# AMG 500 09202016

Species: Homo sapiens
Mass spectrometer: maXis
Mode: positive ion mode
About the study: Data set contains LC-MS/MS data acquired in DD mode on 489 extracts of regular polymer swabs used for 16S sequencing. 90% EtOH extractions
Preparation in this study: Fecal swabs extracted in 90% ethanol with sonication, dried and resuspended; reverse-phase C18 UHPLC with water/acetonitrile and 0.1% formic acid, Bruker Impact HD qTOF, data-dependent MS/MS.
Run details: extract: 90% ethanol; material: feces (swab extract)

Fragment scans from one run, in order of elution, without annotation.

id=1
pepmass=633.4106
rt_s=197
# m/z	abundance
86.0951	36
89.0599	58
119.0837	34
125.1064	25
129.0690	25
133.0875	79
147.1152	32
155.1015	25
161.0961	27
177.1129	29
182.1175	30
188.1026	26
199.1468	29
200.1292	181
205.1269	39
218.1475	32
228.1223	38
246.1329	226
370.2801	40
388.2844	1000
389.2858	125
390.2930	40
454.2980	37
490.3149	46
543.3771	111
544.3798	30
631.3603	36
633.4094	536

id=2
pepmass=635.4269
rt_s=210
# m/z	abundance
89.0585	86
102.0680	60
110.1046	44
133.1002	48
145.0999	55
146.0983	57
161.1296	55
173.1299	63
177.1113	48
182.1185	60
195.1377	48
200.1292	97
213.1411	48
221.1542	46
228.1237	82
246.1344	148
303.2312	75
355.2630	61
372.2896	146
390.3011	1000
391.3040	364
392.2992	54
474.3194	50
509.1677	48
528.3841	54
545.3943	177
546.3951	44
635.4260	920

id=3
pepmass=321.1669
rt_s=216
# m/z	abundance
81.0688	105
85.0618	191
101.0079	111
110.0722	127
119.0839	213
121.1015	108
129.0677	124
133.0990	102
135.1154	96
174.1171	124
183.0163	115
189.1276	115
200.0731	115
202.1285	134
210.0718	99
221.7632	156
226.1181	111
234.0836	115
235.1201	137
239.1588	121
254.1041	105
261.1477	341
263.1201	223
271.0589	115
289.7039	194
319.1876	131
319.2511	150
321.1625	1000

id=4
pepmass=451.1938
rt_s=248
# m/z	abundance
81.0684	294
93.0645	241
105.0698	219
149.1329	344
150.1336	328
179.9817	430
180.9917	264
219.0667	264
231.0142	215
277.0059	804
295.0130	423
299.2101	208
329.1977	215
363.0760	189
405.1640	1000
406.1670	230
421.1331	366
423.1368	336
423.1681	747
426.1449	317
428.1776	362
429.1844	215
444.1517	638
445.1695	208
446.1499	804
447.1477	200
448.1424	211
449.3181	204

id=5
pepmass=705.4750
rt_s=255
# m/z	abundance
119.0839	53
121.0988	64
131.0816	51
135.1149	93
145.1013	51
147.1165	99
157.1018	75
161.1329	132
171.1148	63
175.1474	61
221.1519	55
225.1634	104
229.1976	49
247.1686	94
283.2054	78
285.1876	77
311.2265	53
319.2430	53
337.2524	94
338.2581	51
345.2062	48
355.2635	650
356.2641	154
357.2802	1000
358.2812	230
373.2718	400
374.2777	112
375.2865	56

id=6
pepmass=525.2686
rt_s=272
# m/z	abundance
79.0543	55
117.0679	26
119.0868	49
121.1033	29
133.0999	87
135.1138	23
147.1189	36
148.1193	28
187.0631	21
201.1642	24
203.1806	42
205.1060	19
227.1786	26
248.1400	22
285.1817	37
343.2211	38
345.1982	41
403.2423	47
404.2529	20
405.2246	75
411.1562	26
421.2258	27
463.2628	52
464.2666	32
465.2485	138
466.2386	53
523.2885	632
525.2672	1000

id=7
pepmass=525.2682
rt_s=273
# m/z	abundance
81.0685	91
93.0686	47
109.1028	46
119.0850	35
121.1017	128
125.0947	31
135.1157	48
146.1073	27
147.1143	51
161.1341	34
203.1785	89
209.1214	27
227.1794	32
319.2210	32
345.2068	42
346.2144	35
403.2420	89
405.2257	73
411.1677	51
412.1630	27
463.2239	58
463.2642	105
464.2741	55
465.2420	204
466.2464	82
523.2878	732
523.3965	28
525.2686	1000

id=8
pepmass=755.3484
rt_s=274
# m/z	abundance
81.0710	70
87.0415	47
95.0856	53
117.0686	54
121.1012	47
145.1012	74
169.0981	63
171.1148	84
177.1136	47
182.1087	54
213.1658	55
253.1939	176
311.2415	49
313.2186	54
453.2668	122
513.2871	57
514.2856	56
515.2557	145
573.3043	109
635.3181	59
636.3038	87
693.3508	76
695.3314	128
706.4332	51
731.3181	66
751.5103	48
753.3652	1000
755.3540	988

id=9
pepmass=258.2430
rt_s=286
# m/z	abundance
86.0604	8
212.2380	26
230.2468	286
231.2540	24
240.2340	113
241.2360	11
258.2422	1000

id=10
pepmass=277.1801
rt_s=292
# m/z	abundance
93.0680	79
97.0992	46
99.0785	100
107.0864	46
123.0428	49
123.1178	54
129.0643	43
136.1199	95
145.1015	94
149.1351	41
150.1297	65
151.0770	48
155.1311	39
163.0771	79
165.0926	38
177.0914	66
179.1070	259
183.1125	72
192.1402	42
201.1285	56
217.1559	94
219.1386	136
221.1193	149
221.1540	63
235.1694	672
236.1786	83
275.2853	79
277.1804	1000

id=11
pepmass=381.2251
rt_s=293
# m/z	abundance
83.0092	23
93.0676	16
117.0669	21
123.1150	24
131.0425	16
145.0277	15
149.0234	34
162.0168	16
191.0336	27
212.9631	20
237.0596	19
244.9969	15
249.0160	21
251.0340	19
253.1906	16
261.1812	30
267.9886	17
270.0011	15
313.0439	23
321.2042	184
322.2060	28
336.0349	15
341.2131	34
342.0076	15
346.0534	15
359.2298	46
379.2466	19
381.2254	1000

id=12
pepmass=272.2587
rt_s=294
# m/z	abundance
79.0536	34
86.0519	22
93.0661	32
95.0520	25
95.0858	47
97.0641	20
110.1039	21
112.1222	38
121.1013	23
123.0795	26
135.1160	23
137.1308	31
179.0808	28
183.1160	21
212.2067	25
212.2388	265
213.2340	44
230.1125	28
230.1734	29
230.2480	861
231.2517	155
235.2400	20
237.2184	21
254.2161	19
254.2451	62
255.2484	24
270.2800	32
272.2587	1000
